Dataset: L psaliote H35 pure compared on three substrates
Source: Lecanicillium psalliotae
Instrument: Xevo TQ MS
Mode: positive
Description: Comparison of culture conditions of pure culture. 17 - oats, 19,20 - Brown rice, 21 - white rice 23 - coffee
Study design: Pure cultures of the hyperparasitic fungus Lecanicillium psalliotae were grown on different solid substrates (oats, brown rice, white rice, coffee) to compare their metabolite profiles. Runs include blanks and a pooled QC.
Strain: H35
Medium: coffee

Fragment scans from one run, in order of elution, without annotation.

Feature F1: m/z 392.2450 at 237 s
>25%:
376.153,376.120,375.130,363.198,350.140,349.148,96.045
5-25%:
378.135,377.152,377.126,375.168,374.193,374.130,353.142,348.124,310.109,296.087,281.144,279.228

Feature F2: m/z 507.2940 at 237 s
>25%:
394.232
5-25%:
491.193,490.184,488.193,395.233,376.223,348.225,281.148
<5%:
490.228,489.253

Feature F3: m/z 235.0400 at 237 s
>25%:
207.088,206.083,195.087
5-25%:
220.096,220.078,210.091

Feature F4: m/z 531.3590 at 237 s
>25%:
517.201,516.174,515.210,515.174,514.236,514.199,514.165,513.224,513.150,373.291,372.290
5-25%:
516.235,516.201,489.188,488.254,487.222,471.156,385.145

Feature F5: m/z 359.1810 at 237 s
>25%:
344.089,343.153,343.115,342.148,341.152,340.149,340.114,334.112,332.129,319.143,318.116,316.155,316.133,315.162,315.133,315.105,313.150,312.145,312.122,303.111,300.126,285.139,249.103,248.087,246.144

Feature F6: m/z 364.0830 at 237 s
>25%:
349.158,349.121,348.136,348.116,348.087,347.137,346.104,345.149,345.119,339.168,336.120,323.127,322.142,322.109,321.122,320.125,307.101,292.099,246.148
5-25%:
349.196,346.164,338.139,337.113,325.106,324.127,321.157,306.110,294.113

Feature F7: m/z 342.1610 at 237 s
>25%:
342.159,324.124,324.088
5-25%:
328.110,327.103,326.140,326.118,326.101,326.089,325.142,325.112,325.086,324.165,323.142,314.137,313.132,301.163,301.106,301.072,299.146,298.145,296.085,284.124,268.095,170.116

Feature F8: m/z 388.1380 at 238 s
>25%:
388.141,372.127,363.191
5-25%:
374.127,371.155,371.135,370.209,370.149,370.118,360.134,348.122,347.100,346.229,346.148,343.195,246.149,204.101

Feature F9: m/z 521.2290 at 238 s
>25%:
504.249,503.242,485.232,353.139,231.065,201.055
5-25%:
506.230,505.244,505.201,504.205,504.163,503.181,503.149,502.218,502.187,486.234,478.222,478.201,475.239,457.229,351.124,327.125,323.133,315.125,283.168,265.161,233.080,171.116

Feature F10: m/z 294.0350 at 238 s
>25%:
281.090,280.088,279.130,279.106,279.080,279.063,278.118,278.102,278.075,277.085,276.105,275.121,275.082,268.089,267.118,266.115,265.100,255.091,252.099,251.097,251.071,250.085,247.089,237.135,235.113,211.065,183.108

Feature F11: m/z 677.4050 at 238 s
>25%:
677.404
5-25%:
331.191
<5%:
662.248,662.214,661.233,660.256,660.212,659.272,659.224,658.268,646.381,645.377,644.222,634.292,595.239,534.159,484.274,347.221,332.193,329.212,313.177,297.193,297.181,295.169,279.175,267.171,267.137,183.148

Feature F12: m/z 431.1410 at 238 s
>25%:
329.149,328.145,319.163
5-25%:
417.131,416.156,415.201,415.173,414.149,414.129,413.177,412.176,404.146,390.167,389.127,388.174,388.146,386.167,363.136,356.139,340.122,288.155,271.126,136.062

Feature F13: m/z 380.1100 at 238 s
>25%:
380.107,362.140,231.063
5-25%:
365.190,365.147,365.114,364.156,364.121,363.166,363.128,362.103,361.132,352.151,351.124,337.138,336.176,335.169,335.144,335.126,334.155,322.102,321.127,188.105

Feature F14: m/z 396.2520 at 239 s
>25%:
382.165,381.137,380.195,380.158,380.121,379.177,379.154,379.117,378.168,378.133,377.146,352.231,352.165,351.169,351.132,292.099,260.144

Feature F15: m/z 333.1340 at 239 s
>25%:
305.186,260.161,197.129
5-25%:
319.122,319.093,318.114,318.079,317.090,316.109,315.137,315.103,314.134,308.122,307.112,307.085,306.180,294.107,293.097,292.098,291.113,226.088,198.133,186.092

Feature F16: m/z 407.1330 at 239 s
>25%:
392.188,392.152,391.200,391.164,391.137,390.174,390.137,390.108,389.151,389.115,388.114,379.173,378.171,366.157,365.136,364.157,364.134,363.119,362.139,350.142,350.101,349.116,264.098,250.143
5-25%:
392.106,390.198,365.157,270.118

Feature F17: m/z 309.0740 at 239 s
>25%:
295.095,294.116,294.089,293.127,293.081,292.133,291.098,290.189,290.124,284.133,283.142,283.103,282.149,282.112,281.082,279.120,269.082,268.147,268.093,267.152,267.101,267.077,266.119,265.133,265.080,243.110,242.081,202.085

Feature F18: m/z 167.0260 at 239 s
>25%:
165.069,154.079,145.068,142.073,142.061,141.074,141.062,140.052,128.059,127.053
5-25%:
153.067,152.063,143.085,139.058,139.048

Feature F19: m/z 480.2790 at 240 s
>25%:
367.220
5-25%:
462.190,368.223,321.216,254.136
<5%:
369.218,349.212

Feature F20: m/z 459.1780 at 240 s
>25%:
444.170,443.228,443.186,443.156,443.130,442.174,442.126,441.263,441.191,441.132,440.189,430.132,426.160,419.185,418.160,416.146,415.143,413.163,349.178,331.160,322.215,303.171,163.039,159.088

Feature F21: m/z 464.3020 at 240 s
>25%:
351.246,305.242
5-25%:
450.175,449.204,449.179,448.219,448.177,448.143,447.196,446.203,446.158,446.127,445.181,436.199,423.135,421.183,406.168,352.251,350.089,333.232,306.246,238.164

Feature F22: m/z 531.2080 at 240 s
>25%:
516.243,516.216,516.180,515.227,515.188,514.228,514.183,514.151,513.235,513.201,512.226,512.167,505.259,503.222,498.192,488.164,486.202,485.236,472.184,325.111

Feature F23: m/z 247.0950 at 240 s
>25%:
231.112,230.077,219.082,205.095,204.099,191.080
5-25%:
233.089,232.125,232.105,232.089,231.076,229.100,229.084,228.104,222.086,221.103,217.114,206.094,206.075,200.069,192.044,190.085,136.080

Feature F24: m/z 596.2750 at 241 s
>25%:
596.269
5-25%:
581.274,581.230,581.197,581.170,580.260,580.206,579.233,579.191,579.155,578.296,578.239,578.214,578.185,577.207,564.218,554.146,553.221,552.283,552.223,551.208,536.199,485.165,436.195,338.233,210.085

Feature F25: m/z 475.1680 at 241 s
>25%:
460.224,460.184,460.156,459.202,459.168,459.151,459.120,458.206,458.164,458.135,457.234,457.155,457.129,456.236,456.215,456.166,450.208,431.174,430.173,394.142,365.143,361.138,340.163

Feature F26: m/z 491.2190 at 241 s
>25%:
474.237,473.230,455.222,323.127
5-25%:
476.203,476.156,475.235,475.152,474.165,473.163,456.224,437.213,427.193,412.160,356.194,324.135,321.111,309.112,298.117,297.113,295.094,293.116,283.171,265.156,203.071,201.055,171.116,171.044

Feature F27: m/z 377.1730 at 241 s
>25%:
377.170,345.205
5-25%:
363.124,362.145,362.107,361.178,361.147,360.168,360.121,359.133,358.143,352.120,348.127,346.209,339.151,337.116,335.130,334.153,330.154,320.129,294.110,280.098

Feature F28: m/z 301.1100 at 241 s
>25%:
257.163,153.102
5-25%:
286.107,285.129,285.095,284.132,284.094,283.141,283.107,283.064,282.109,273.105,270.109,262.146,261.164,259.105,258.168,258.116,257.128,255.146,245.101,216.108,191.068,164.073,154.105,152.095,138.079
<5%:
240.104

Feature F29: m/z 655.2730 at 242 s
>25%:
655.276
5-25%:
229.153
<5%:
653.276,640.339,640.250,640.221,639.263,639.225,638.284,638.236,638.191,637.267,637.218,636.284,636.217,624.253,597.225,575.211,568.221,508.224,489.159,476.207,473.280,400.318,366.169,288.083,217.135,70.066

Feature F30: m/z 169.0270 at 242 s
>25%:
167.069,145.066,141.070,127.054

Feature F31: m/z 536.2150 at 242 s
>25%:
521.239,520.248,520.180,519.255,519.226,518.272,518.242,518.214,518.186,518.167,517.216,510.279,507.222,506.214,501.225,493.193,492.226,491.245,491.178,490.233,490.195,479.282,479.180,475.161,457.146,457.043,364.119

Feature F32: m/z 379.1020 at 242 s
>25%:
379.098,365.133,364.157,364.116,363.142,363.115,362.192,362.137,361.191,361.156,361.137,361.106,360.188,360.163,351.117,350.104,340.144,338.099,337.107,336.164,336.122,335.140,334.158,334.101,321.102,245.079,235.181

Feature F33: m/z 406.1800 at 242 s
>25%:
392.173,392.131,391.147,390.200,390.158,390.125,389.146,389.115,388.161,388.114,378.136,366.126,365.141,364.163,363.161,363.130,362.141,360.152,360.117,359.153,346.107,324.122,323.131,260.140,247.087,110.061

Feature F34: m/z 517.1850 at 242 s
>25%:
502.182,502.133,501.237,501.187,501.140,500.226,500.197,500.160,499.213,499.180,499.149,498.202,498.158,491.231,490.230,489.209,474.182,473.174,472.234,472.185,471.160,460.178,456.151,191.115

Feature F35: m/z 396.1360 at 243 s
>25%:
364.140,337.151,336.151
5-25%:
381.146,380.137,379.199,379.167,378.161,378.137,365.144,357.118,354.134,352.156,273.089,247.107,246.100,245.092

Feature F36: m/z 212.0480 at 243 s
>25%:
193.075,170.093,169.076
5-25%:
194.083,186.088,167.060,134.061

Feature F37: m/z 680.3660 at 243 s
>25%:
680.365
5-25%:
665.253,662.226,567.277
<5%:
678.376,665.318,665.200,664.312,664.259,664.221,663.316,663.276,663.231,663.187,662.359,662.300,661.251,622.199,621.261,609.256,568.282,550.232,530.206,521.206,500.168,443.148,336.175,296.138

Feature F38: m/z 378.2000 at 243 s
>25%:
363.117,362.144,362.125,362.088,361.186,361.133,361.106,360.178,360.118,360.094,359.120,352.159,350.142,349.144,338.174,338.107,337.152,337.114,336.161,336.121,335.134,334.134,333.163,333.131,332.135,321.124,318.121,214.062

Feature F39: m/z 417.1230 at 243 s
>25%:
402.171,402.140,401.146,400.183,400.143,399.238,399.168,399.136,398.235,392.228,391.223,377.150,377.118,376.166,375.162,375.134,374.149,372.211,372.124,356.220,124.076

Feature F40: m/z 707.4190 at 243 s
>25%:
707.414
5-25%:
692.313,692.237,691.207,690.267,689.248,676.397,675.397,675.366,331.193
<5%:
692.277,691.286,690.315,689.209,688.301,678.239,676.374,675.254,665.256,663.321,662.278,657.390,646.255,625.348,490.165,475.249,475.214,295.172

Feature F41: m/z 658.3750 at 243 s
>25%:
658.375,642.226,641.259,641.218,640.199,639.242,615.269,546.250,518.218,229.160,70.066
5-25%:
643.343,643.220,641.340,640.311,640.253,627.261,619.238,618.186,614.319,613.286,613.246,525.192,509.195,465.185,405.184,232.132

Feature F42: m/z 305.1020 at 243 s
>25%:
291.094,290.188,290.122,290.103,290.082,289.121,287.125,287.075,281.096,280.116,280.092,279.148,279.121,279.098,278.116,277.091,266.081,265.098,263.111,261.160,248.139,247.110,235.101,234.083,227.086

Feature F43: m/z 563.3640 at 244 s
>25%:
547.215,372.289,263.176
5-25%:
548.240,548.209,548.181,548.146,547.173,546.252,546.205,545.239,545.186,544.208,534.279,534.197,533.181,523.216,521.215,518.243,407.225,291.164,264.182,184.131,86.098

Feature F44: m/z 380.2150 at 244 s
>25%:
365.197,365.140,364.177,364.151,364.117,363.132,362.165,362.140,352.148,339.169,338.139,337.163,336.169,336.120,335.152,335.133,334.137,321.129,309.129,299.146,270.115,255.115

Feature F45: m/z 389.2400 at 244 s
>25%:
375.169,375.133,374.136,373.162,372.156,372.126,371.134,370.169,370.138,363.191,363.172,361.130,360.128,349.147,348.128,347.212,245.201,244.194,174.114
5-25%:
350.136,347.150,344.165

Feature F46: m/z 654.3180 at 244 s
>25%:
638.211,637.256,637.205,636.246,400.319,370.150,352.137,268.081
5-25%:
639.258,639.198,638.267,636.297,636.206,635.232,622.232,611.297,610.267,609.236,608.238,540.202,511.185,457.168,286.091,250.071,232.060,145.100,124.039,109.029

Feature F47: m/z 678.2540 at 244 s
>25%:
663.291,663.250,663.180,662.291,662.249,662.196,661.252,660.258,659.272,659.206,635.314,635.279,635.196,565.263,520.209,517.269,443.243,442.238,405.175,322.111,312.173,311.162,293.155,283.165
5-25%:
664.290,646.255,636.309,619.241

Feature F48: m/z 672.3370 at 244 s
>25%:
657.220,656.260,655.255,655.163,654.319,653.298,643.242,352.133,268.082,124.040
5-25%:
657.275,656.322,656.219,655.364,655.318,655.224,654.248,653.237,653.202,641.302,639.290,632.219,631.238,613.171,565.341,559.157,530.275,499.139

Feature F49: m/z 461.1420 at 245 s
>25%:
446.192,446.160,445.162,444.207,444.178,444.144,443.222,443.158,442.175,442.130,432.190,421.157,419.172,418.226,418.197,418.158,417.190,336.121,177.057

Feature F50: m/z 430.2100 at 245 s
>25%:
430.204,415.121,414.125,391.141,372.122
5-25%:
416.205,416.163,415.199,414.228,414.173,413.207,412.190,412.144,403.150,402.143,389.148,388.152,387.133,373.115

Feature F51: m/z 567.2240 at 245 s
>25%:
567.230,550.204,549.225
5-25%:
552.223,551.280,551.230,551.190,550.246,550.155,549.186,548.251,548.216,548.176,538.238,534.202,525.231,525.196,524.245,524.217,523.230,522.226,522.205,521.199,406.172,341.149
